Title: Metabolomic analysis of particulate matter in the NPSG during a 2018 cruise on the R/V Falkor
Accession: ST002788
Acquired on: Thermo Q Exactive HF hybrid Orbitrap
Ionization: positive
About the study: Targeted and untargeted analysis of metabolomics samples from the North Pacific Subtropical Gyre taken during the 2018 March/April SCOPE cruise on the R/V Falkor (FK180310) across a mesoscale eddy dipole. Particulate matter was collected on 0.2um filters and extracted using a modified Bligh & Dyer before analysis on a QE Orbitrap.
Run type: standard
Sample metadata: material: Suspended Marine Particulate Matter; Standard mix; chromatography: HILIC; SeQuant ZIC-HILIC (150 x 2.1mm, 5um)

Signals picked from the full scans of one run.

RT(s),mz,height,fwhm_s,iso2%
392,133.099,3.6e5,16,-
392,127.076,2.8e5,147,-
401,137.046,1.7e6,18,-
401,269.088,3.5e5,19,-
401,164.057,2.9e5,19,-
412,160.097,8.8e5,18,-
415,153.077,1.0e6,15,-
415,130.050,3.6e5,22,-
416,150.058,6.4e5,15,-
417,168.066,4.3e5,305,-
419,138.055,9.2e6,19,-
421,201.025,6.2e5,14,-
421,347.145,4.7e5,18,-
425,176.128,7.6e5,16,-
427,186.113,2.8e5,26,-
429,112.051,1.3e6,19,-
430,94.546,3.0e5,24,-
431,244.093,5.5e5,18,-
434,143.082,6.1e5,16,-
438,185.092,3.7e5,15,-
440,209.084,4.9e5,17,-
440,170.118,5.5e5,20,-
441,152.057,6.3e6,15,-
441,155.054,2.5e6,14,-
445,162.112,1.5e7,16,-
446,175.108,2.9e6,16,-
446,285.144,2.1e6,18,-
447,158.081,1.2e6,17,-
448,94.546,3.0e5,20,-
450,148.097,3.4e6,16,-
450,146.118,4.9e5,16,-
451,94.546,3.5e5,17,-
453,236.149,4.9e6,16,1
453,168.069,7.2e5,14,-
454,121.032,2.8e7,13,4
457,173.092,6.7e5,16,-
458,165.058,4.4e6,14,5
458,147.047,3.1e6,14,5
458,180.102,1.5e6,14,-
458,104.071,1.4e6,308,-
458,139.050,6.3e5,24,-
458,189.123,3.9e5,15,-
458,166.072,3.5e5,16,-
459,160.097,5.4e6,15,-
459,122.081,1.6e6,14,-
459,166.086,5.8e5,16,-
467,94.546,3.6e5,18,-
468,228.134,8.1e5,14,-
469,72.081,3.9e5,21,-
472,80.132,2.5e5,15,-
473,126.137,6.4e5,15,-
477,94.546,3.4e5,12,-
479,155.081,1.5e7,14,-
479,178.107,5.7e5,15,-
486,94.546,3.5e5,23,-
486,284.099,2.8e5,16,-
488,227.980,1.0e6,24,-
488,158.118,3.2e5,18,-
488,184.956,5.6e5,23,106
488,165.071,3.7e5,109,-
490,116.071,4.7e6,14,-
490,225.982,8.7e5,24,-
490,122.108,8.0e5,13,-
490,70.066,4.9e5,15,-
491,123.115,3.6e6,14,-
492,77.110,2.8e5,14,-
494,106.087,6.0e5,17,-
497,193.089,4.1e6,13,4
498,166.064,1.5e6,135,-
498,131.070,1.1e6,14,-
498,94.546,3.7e5,18,-
498,199.041,3.2e5,95,-
501,152.071,1.4e6,33,-
503,144.102,6.9e5,14,-
504,139.018,1.5e6,127,-
507,239.021,5.1e5,89,-
507,84.012,4.9e5,100,-
507,146.081,3.1e5,21,-
509,303.155,4.4e5,16,-
509,161.063,3.3e5,23,-
510,123.040,3.1e7,127,15
510,181.031,2.7e6,92,-
510,183.029,7.7e5,91,-
510,122.007,3.4e5,185,-
511,124.041,4.2e6,118,-
512,158.015,3.6e5,81,-
514,164.067,1.0e7,132,-
514,143.082,2.9e6,14,2
514,97.992,1.5e6,124,-
514,313.000,4.6e5,82,-
515,133.105,2.5e6,14,2
515,166.086,1.0e6,13,-
515,225.021,5.7e5,83,-
515,140.004,5.3e5,88,-
516,82.014,2.7e6,103,-
516,83.015,4.2e5,88,-
516,269.011,2.9e5,86,-
516,100.025,1.7e6,93,17
517,132.102,3.9e7,14,-
517,151.042,8.6e5,13,-
518,94.546,4.1e5,20,-
520,160.097,7.1e5,14,-
522,182.081,2.9e5,29,-
524,94.547,4.1e5,21,-
526,198.997,6.0e5,34,-
526,200.994,3.7e5,31,-
533,135.047,2.5e7,13,5
533,162.112,7.2e6,20,-
533,246.097,5.4e6,20,1
534,179.074,3.0e6,14,5
535,160.133,6.6e5,14,-
535,271.129,3.7e5,16,-
537,357.166,4.4e5,20,-
539,146.118,4.5e6,13,-
539,148.106,2.6e6,25,-
540,129.066,2.1e6,13,-
540,165.132,5.9e5,25,-
543,145.061,3.9e5,14,-
546,134.081,4.0e5,15,-
549,236.149,1.1e7,14,-
554,189.076,3.2e5,17,-
558,198.004,5.8e5,41,-
558,156.978,4.6e5,45,-
558,153.984,3.0e5,42,-
558,272.134,2.8e5,12,-
560,287.932,4.5e5,43,-
560,158.981,3.1e5,50,-
561,194.010,2.9e6,41,-
561,152.983,2.5e6,44,-
561,289.929,7.1e5,44,-
561,149.063,7.1e5,12,-
561,115.958,4.9e5,50,-
561,342.044,4.8e5,20,-
561,448.051,4.0e5,18,-
561,159.076,4.0e5,13,-
561,164.960,3.8e5,35,-
562,713.067,5.4e6,20,-
562,711.070,4.5e6,20,-
562,717.061,2.5e6,20,-
562,709.073,2.3e6,20,-
562,154.980,2.1e6,43,-
562,170.994,1.0e6,37,79
562,336.053,7.2e5,20,-
562,223.063,6.2e5,14,-
562,444.057,5.7e5,16,-
562,177.044,5.4e5,20,-
562,166.957,4.2e5,33,-
562,393.050,3.9e5,19,-
562,721.055,3.2e5,20,-
562,499.057,3.0e5,20,-
563,198.011,5.5e5,46,-
565,715.064,4.3e6,20,-
565,196.007,2.3e6,42,-
565,338.050,1.5e6,20,-
565,340.047,1.2e6,20,-
565,719.058,1.1e6,20,-
565,446.054,6.3e5,19,-
565,707.076,5.3e5,20,-
565,179.041,5.2e5,20,-
565,291.926,4.4e5,45,-
565,285.047,3.5e5,22,-
565,553.059,3.2e5,14,-
565,552.060,3.1e5,15,-
565,554.057,3.0e5,13,-
566,156.984,9.7e5,51,-
566,714.065,5.4e5,19,-
566,391.053,3.5e5,18,-
568,266.160,3.1e5,15,-
570,168.961,2.6e5,45,-
573,289.139,1.4e6,13,-
577,176.128,3.5e6,13,-
578,329.134,6.9e6,17,2
578,220.118,2.6e5,15,-
579,182.033,4.7e6,65,47
579,141.006,4.1e6,63,44
579,159.017,1.2e6,60,45
579,174.087,5.0e5,16,-
579,142.007,5.0e5,63,-
580,99.980,4.6e5,64,40
581,190.107,7.4e5,15,-
581,247.058,2.9e5,12,-
581,117.991,2.7e5,57,-
582,104.107,1.0e7,38,-
582,198.997,8.4e5,12,54
582,192.123,7.5e5,14,-
585,195.069,5.7e5,13,-
586,240.022,3.5e5,250,-
587,162.076,1.2e6,11,-
587,191.074,3.1e5,14,-
588,241.019,3.7e5,243,-
589,227.018,3.0e5,243,-
590,252.144,2.6e7,13,1
593,353.936,1.0e6,84,-
593,118.087,8.2e5,14,-
594,161.063,5.6e5,11,-
595,62.061,6.5e6,251,-
597,144.982,2.8e6,666,45
597,124.044,1.8e6,252,-
597,355.934,4.6e5,89,-
597,125.045,3.7e5,250,-
598,164.067,1.5e7,250,-
598,239.021,8.6e5,244,-
598,313.000,8.2e5,246,-
598,130.086,6.4e5,14,-
598,269.010,5.0e5,245,-
598,126.041,3.1e5,251,-
598,124.038,2.9e5,251,-
598,179.074,2.9e7,12,5
598,176.092,8.5e6,11,1
598,347.145,2.8e6,13,3
598,117.055,2.8e6,12,-
598,140.004,1.0e6,245,-
598,312.041,6.7e5,244,-
598,120.066,4.1e5,21,-
599,99.044,3.7e5,31,-
600,245.113,2.7e7,13,1
600,95.044,6.3e5,614,-
606,132.077,2.2e6,11,-
606,275.135,2.8e5,22,-
607,269.105,4.3e6,12,5
607,90.055,1.1e6,12,-
607,118.086,7.7e5,5,-
608,93.074,1.2e6,11,-
611,156.077,3.8e5,17,-
612,157.074,1.2e6,17,17
614,193.053,7.7e6,12,5
614,258.110,3.5e6,12,2
614,111.069,4.1e5,9,-
614,87.092,2.7e5,221,-
619,121.068,3.5e5,58,-
620,126.022,5.2e5,12,-
626,94.046,4.0e6,879,-
626,225.021,1.0e6,246,-
627,275.071,8.4e5,12,-
630,206.102,8.7e5,13,-
630,146.092,4.6e5,12,-
631,118.087,7.8e5,27,-
634,209.048,8.3e6,12,4
634,303.119,1.1e6,11,-
634,94.546,4.9e5,132,-
639,147.076,1.3e7,11,-
639,130.050,7.7e6,11,-
639,84.045,1.7e6,11,-
639,101.071,2.7e5,24,-
643,286.113,1.1e6,12,-
644,124.041,5.7e6,251,-
644,139.018,2.5e6,251,-
644,166.064,2.2e6,250,-
644,372.190,5.3e5,14,-
644,165.071,5.1e5,249,-
646,282.118,5.9e5,12,-
646,90.055,2.9e5,14,-
649,143.048,1.0e6,254,-
649,314.001,2.6e5,243,-
650,333.129,1.4e7,12,2
652,166.046,1.3e6,255,-
656,183.028,1.3e6,245,-
656,245.099,8.5e5,12,-
662,123.040,4.4e7,251,-
662,125.038,6.5e6,251,-
662,181.031,4.9e6,245,-
670,94.546,4.5e5,392,-
673,353.055,5.7e5,17,-
677,142.052,8.9e5,251,-
680,197.008,7.8e5,244,-
681,158.015,7.6e5,246,-
681,175.071,2.7e5,12,-
682,142.002,2.9e5,244,-
686,148.060,7.5e6,11,1
686,84.045,1.1e6,12,-
686,102.055,3.5e5,11,-
687,130.050,1.6e6,11,-
687,211.056,4.5e5,12,14
690,285.145,1.1e6,12,-
690,259.031,2.7e5,10,-
694,104.071,4.9e5,67,-
697,199.041,6.3e5,246,-
697,372.190,4.2e5,12,-
704,134.045,4.2e5,11,-
705,141.051,6.8e6,683,-
705,184.073,6.2e5,16,-
710,155.982,8.0e5,245,-
710,198.040,3.9e5,70,-
710,142.054,2.6e5,256,-
761,104.071,4.1e5,510,-
764,97.992,2.8e6,253,-
767,122.007,4.2e5,246,-
786,165.051,4.2e5,251,-
834,244.024,8.4e6,27,-
834,246.021,1.4e6,27,-
834,260.001,9.0e5,28,-
834,100.076,3.4e5,504,-
835,250.988,1.8e7,38,-
835,202.997,1.2e7,28,15
835,133.028,7.1e6,13,-
835,276.964,5.5e6,19,20
835,465.926,5.3e6,13,31
835,221.008,3.4e6,25,16
835,350.932,3.1e6,15,23
835,391.958,2.7e6,14,25
835,248.022,2.3e6,12,-
835,580.919,1.6e6,12,37
835,317.991,1.4e6,18,20
835,218.975,1.4e6,27,-
835,265.003,1.2e6,32,-
835,695.914,1.2e6,12,46
835,494.869,1.0e6,18,48
835,292.942,9.4e5,19,-
835,420.901,8.9e5,22,41
835,294.975,8.6e5,14,21
835,230.995,7.4e5,11,-
835,363.015,6.9e5,11,-
835,252.964,5.3e5,14,21
835,478.009,5.1e5,9,-
835,593.003,4.8e5,10,23
835,161.970,4.2e5,27,-
835,481.903,4.0e5,13,-
835,448.899,3.5e5,12,30
835,810.907,3.5e5,11,56
835,707.997,2.8e5,11,-
835,137.983,2.8e5,18,-
835,368.942,8.5e5,13,23
835,366.909,6.0e5,16,-
835,179.981,5.7e5,24,-
835,367.958,3.8e5,13,24
835,135.024,3.5e5,13,-
835,236.985,3.3e5,22,-
835,293.991,3.1e5,14,26
836,245.025,1.0e6,27,-
841,384.934,5.0e5,29,-
844,268.014,1.3e6,62,-
845,284.003,4.3e5,37,-
846,223.977,4.2e5,41,-
846,348.967,3.4e5,37,-
849,242.977,4.9e5,37,-
849,224.979,3.2e5,40,-
849,339.345,3.1e5,152,-
854,312.040,4.8e5,175,-
862,87.092,1.1e6,4,-
862,101.071,4.9e5,4,-
867,197.008,5.1e5,257,-
886,155.982,6.3e5,347,-
886,189.160,3.2e5,16,-
890,82.014,3.9e6,421,-
890,84.012,7.4e5,421,-
891,140.004,8.9e5,349,-
891,158.015,8.0e5,398,-
891,83.015,5.8e5,420,-
892,87.092,3.9e5,4,-
892,202.997,3.8e5,4,-
896,101.026,5.3e5,120,-
908,202.997,2.7e5,4,-
916,202.997,6.1e5,4,-
927,161.063,2.9e5,20,-
952,179.074,3.2e5,19,-
957,170.068,1.9e6,19,-
997,182.031,7.6e5,347,-
997,239.021,5.9e5,301,-
1013,269.010,3.4e5,348,-
1020,225.021,7.0e5,408,-
1021,313.000,5.5e5,410,-
1026,181.031,3.0e6,349,-
1026,183.028,8.2e5,350,-
1026,199.041,4.8e5,348,-
1026,241.019,2.5e5,294,-
1048,175.119,1.4e6,23,-
1094,95.044,4.1e5,123,-
1094,94.546,2.9e5,91,-
1105,61.040,8.5e5,536,-
1115,100.025,4.0e6,419,-
1131,102.022,6.4e5,418,-
1131,118.035,4.4e5,279,-
1152,95.044,4.1e5,109,-
1162,143.030,2.7e5,239,-
1172,118.035,4.6e5,65,-
1191,101.026,5.5e5,175,-
1193,94.546,3.1e5,112,-
1198,296.046,6.2e5,65,-
1245,237.987,2.9e5,151,-
1248,118.035,4.7e5,59,-
1265,219.989,2.6e5,13,32
1266,122.006,4.6e6,16,14
1266,123.007,6.0e5,15,-
1266,80.980,5.2e5,12,-
1266,98.991,2.6e5,12,-
1267,120.972,5.2e6,15,14
1267,118.087,9.1e5,644,-
1267,162.929,7.7e5,15,-
1267,284.927,5.8e5,10,-
1267,244.935,5.2e5,10,28
1267,96.958,4.8e5,15,-
1267,136.950,2.9e5,14,-
1267,350.899,3.8e5,13,26
1267,163.033,3.4e5,13,-
1267,137.984,3.0e5,14,-
1268,160.965,2.6e5,26,-
1269,186.944,1.0e7,28,14
1269,202.922,1.2e6,19,-
1269,228.934,1.1e6,27,-
1269,272.970,5.5e5,29,-
